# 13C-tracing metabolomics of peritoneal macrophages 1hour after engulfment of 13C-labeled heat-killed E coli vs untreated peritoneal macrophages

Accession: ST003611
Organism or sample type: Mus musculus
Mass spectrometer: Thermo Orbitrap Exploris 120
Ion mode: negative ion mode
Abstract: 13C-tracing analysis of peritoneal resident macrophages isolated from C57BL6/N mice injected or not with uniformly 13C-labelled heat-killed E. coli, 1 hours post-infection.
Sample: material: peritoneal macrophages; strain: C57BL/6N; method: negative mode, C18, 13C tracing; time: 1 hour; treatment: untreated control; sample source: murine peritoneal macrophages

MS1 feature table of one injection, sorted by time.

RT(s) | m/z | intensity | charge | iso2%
206 | 669.299 | 9.2e4 | - | -
206 | 255.124 | 8.6e4 | - | -
206 | 343.177 | 8.4e4 | - | -
206 | 365.249 | 1.1e5 | - | -
206 | 764.556 | 8.4e4 | - | -
207 | 328.184 | 1.1e5 | - | -
207 | 468.290 | 8.9e4 | - | -
207 | 323.127 | 8.6e4 | - | -
207 | 393.169 | 1.0e5 | - | -
207 | 240.081 | 9.8e4 | - | -
207 | 125.061 | 9.5e4 | - | -
207 | 278.188 | 8.7e4 | - | -
207 | 705.571 | 3.9e5 | - | -
207 | 759.514 | 1.3e5 | - | -
207 | 239.060 | 9.8e4 | - | -
207 | 597.350 | 9.8e4 | - | -
207 | 235.112 | 9.4e4 | - | -
207 | 235.137 | 8.8e4 | - | -
207 | 816.576 | 8.7e4 | - | -
208 | 446.171 | 2.1e5 | - | -
208 | 126.905 | 1.2e5 | - | -
208 | 337.185 | 1.2e5 | - | -
208 | 92.928 | 8.8e4 | - | -
208 | 160.943 | 8.6e4 | - | -
208 | 213.186 | 9.5e4 | - | -
208 | 288.778 | 4.1e5 | - | -
208 | 369.301 | 1.6e5 | - | -
208 | 177.913 | 9.0e4 | - | -
208 | 369.267 | 1.1e5 | - | -
209 | 768.530 | 1.0e5 | - | -
209 | 724.520 | 1.4e5 | - | -
209 | 747.566 | 8.8e4 | - | -
209 | 185.155 | 8.8e4 | - | -
209 | 112.999 | 8.7e4 | - | -
210 | 295.095 | 1.1e5 | - | -
210 | 116.926 | 3.3e5 | - | -
210 | 160.937 | 1.6e5 | - | -
211 | 321.211 | 1.1e5 | - | -
211 | 135.042 | 1.1e5 | - | -
211 | 572.328 | 8.4e4 | - | -
211 | 79.957 | 1.9e5 | - | -
211 | 724.526 | 1.4e5 | - | -
211 | 229.067 | 1.1e5 | - | -
211 | 756.529 | 8.8e4 | - | -
212 | 818.592 | 4.5e5 | - | -
212 | 773.534 | 4.1e5 | - | -
212 | 766.516 | 1.1e5 | - | -
212 | 599.501 | 2.3e5 | 1 | -
212 | 597.530 | 1.6e5 | - | -
212 | 523.377 | 1.3e5 | - | -
212 | 536.406 | 1.2e5 | - | -
212 | 213.113 | 1.1e5 | - | -
212 | 306.201 | 1.5e5 | - | -
212 | 93.001 | 8.9e4 | - | -
213 | 157.087 | 1.7e5 | - | -
214 | 365.249 | 1.1e5 | - | -
214 | 339.290 | 9.8e4 | - | -
214 | 793.580 | 9.5e4 | - | -
214 | 161.046 | 8.6e4 | - | -
214 | 596.526 | 3.6e5 | - | -
214 | 389.292 | 2.6e5 | - | -
214 | 654.441 | 2.0e5 | - | -
214 | 290.776 | 1.7e5 | - | -
214 | 196.843 | 1.4e5 | - | -
214 | 819.496 | 1.3e5 | - | -
214 | 790.560 | 1.0e5 | - | -
214 | 407.266 | 9.9e4 | - | -
214 | 403.138 | 9.8e4 | - | -
215 | 160.038 | 1.6e5 | - | -
215 | 514.359 | 9.9e4 | - | -
215 | 222.125 | 1.5e5 | - | -
215 | 241.145 | 1.2e5 | - | -
215 | 379.153 | 1.0e5 | - | -
215 | 285.098 | 9.1e4 | - | -
215 | 140.986 | 8.5e4 | - | -
215 | 654.462 | 4.9e5 | - | -
215 | 118.918 | 3.1e5 | - | -
215 | 79.957 | 1.2e5 | - | -
215 | 446.376 | 4.0e5 | - | -
215 | 655.456 | 3.6e5 | - | -
215 | 571.325 | 3.0e5 | - | -
215 | 347.094 | 1.7e5 | - | -
215 | 214.859 | 1.4e5 | - | -
215 | 451.292 | 1.4e5 | - | -
215 | 365.137 | 1.4e5 | - | -
215 | 393.169 | 1.2e5 | - | -
215 | 395.148 | 1.0e5 | - | -
216 | 216.854 | 8.2e5 | - | -
216 | 574.478 | 3.5e5 | - | -
216 | 590.472 | 2.7e5 | - | -
216 | 515.282 | 1.1e5 | - | -
216 | 203.093 | 9.7e4 | - | -
216 | 285.083 | 9.2e4 | - | -
216 | 284.256 | 2.6e5 | - | -
216 | 817.624 | 2.5e5 | - | -
216 | 342.173 | 2.0e5 | - | -
216 | 820.776 | 1.3e5 | - | -
216 | 323.127 | 1.2e5 | - | -
216 | 455.205 | 1.2e5 | - | -
216 | 469.221 | 8.7e4 | - | -
216 | 590.521 | 1.9e5 | - | -
216 | 335.127 | 1.2e5 | - | -
216 | 313.239 | 1.1e5 | - | -
216 | 792.553 | 9.3e4 | - | -
216 | 160.070 | 8.6e4 | - | -
216 | 284.264 | 7.7e5 | - | -
216 | 70.816 | 7.4e5 | - | -
216 | 513.355 | 3.7e5 | - | -
216 | 153.869 | 2.9e5 | - | -
216 | 429.214 | 2.6e5 | - | -
216 | 155.866 | 2.3e5 | - | -
216 | 656.459 | 2.1e5 | - | -
216 | 570.331 | 2.1e5 | - | -
216 | 138.890 | 2.1e5 | - | -
216 | 70.816 | 1.9e5 | - | -
216 | 351.122 | 1.9e5 | - | -
216 | 367.272 | 1.3e5 | - | -
216 | 649.436 | 1.3e5 | - | -
216 | 337.142 | 1.2e5 | - | -
216 | 343.220 | 1.2e5 | - | -
216 | 467.206 | 1.2e5 | - | -
216 | 698.513 | 1.2e5 | - | -
216 | 575.482 | 1.1e5 | - | -
216 | 411.179 | 1.1e5 | - | -
216 | 539.505 | 1.1e5 | - | -
216 | 395.293 | 1.1e5 | - | -
216 | 479.118 | 1.0e5 | - | -
216 | 355.153 | 9.2e4 | - | -
216 | 649.519 | 9.1e4 | - | -
216 | 399.179 | 9.1e4 | - | -
217 | 161.914 | 9.2e5 | - | -
217 | 132.900 | 9.0e5 | - | -
217 | 419.152 | 8.5e5 | 1 | 55
217 | 329.270 | 7.5e5 | 1 | -
217 | 99.926 | 7.3e5 | - | -
217 | 68.174 | 5.1e5 | - | -
217 | 925.844 | 3.3e5 | 1 | -
217 | 445.239 | 3.2e5 | - | -
217 | 217.854 | 2.6e5 | - | -
217 | 100.934 | 2.2e5 | - | -
217 | 68.285 | 1.9e5 | - | -
217 | 409.163 | 1.9e5 | - | -
217 | 344.175 | 1.8e5 | - | -
217 | 401.141 | 1.8e5 | - | -
217 | 835.634 | 1.8e5 | 1 | -
217 | 162.914 | 1.6e5 | - | -
217 | 341.137 | 1.5e5 | - | -
217 | 235.112 | 1.5e5 | - | -
217 | 731.436 | 1.5e5 | - | -
217 | 130.957 | 1.5e5 | - | -
217 | 315.254 | 1.5e5 | - | -
217 | 381.169 | 1.4e5 | - | -
217 | 397.163 | 1.4e5 | - | -
217 | 71.067 | 1.3e5 | - | -
217 | 112.015 | 1.2e5 | - | -
217 | 339.122 | 9.2e4 | - | -
217 | 589.518 | 4.6e5 | - | -
217 | 590.339 | 3.0e5 | - | -
217 | 691.537 | 3.0e5 | 1 | -
217 | 79.957 | 1.5e5 | - | -
217 | 152.002 | 1.3e5 | - | -
217 | 279.101 | 1.3e5 | - | -
217 | 293.080 | 1.2e5 | - | -
217 | 255.124 | 1.2e5 | - | -
217 | 343.285 | 1.2e5 | - | -
217 | 777.563 | 1.2e5 | - | -
217 | 303.145 | 1.0e5 | - | -
217 | 415.174 | 1.0e5 | - | -
217 | 357.132 | 9.9e4 | - | -
217 | 398.258 | 9.7e4 | - | -
217 | 381.241 | 8.8e4 | - | -
217 | 325.106 | 8.4e4 | - | -
217 | 589.469 | 6.4e5 | - | -
217 | 156.945 | 6.3e5 | - | -
217 | 680.549 | 4.8e5 | - | -
217 | 276.054 | 3.1e5 | - | -
217 | 818.626 | 1.9e5 | - | -
217 | 160.943 | 1.6e5 | - | -
217 | 309.111 | 1.5e5 | - | -
217 | 273.075 | 1.4e5 | - | -
217 | 251.069 | 1.1e5 | - | -
217 | 115.921 | 1.1e5 | - | -
217 | 571.498 | 1.0e5 | - | -
218 | 341.223 | 2.8e5 | - | -
218 | 345.282 | 1.7e5 | - | -
218 | 177.913 | 1.2e5 | - | -
218 | 725.532 | 1.2e5 | - | -
218 | 302.073 | 1.1e5 | - | -
218 | 729.564 | 9.3e4 | - | -
218 | 202.970 | 1.8e5 | - | -
218 | 103.004 | 1.3e5 | - | -
218 | 513.365 | 3.0e5 | - | -
218 | 444.245 | 1.8e5 | - | -
218 | 136.899 | 1.3e5 | - | -
218 | 257.067 | 9.1e4 | - | -
218 | 137.987 | 8.9e4 | - | -
219 | 670.300 | 2.2e5 | - | -
219 | 309.280 | 3.7e5 | 1 | -
219 | 134.898 | 2.0e5 | - | -
219 | 138.020 | 9.3e4 | - | -
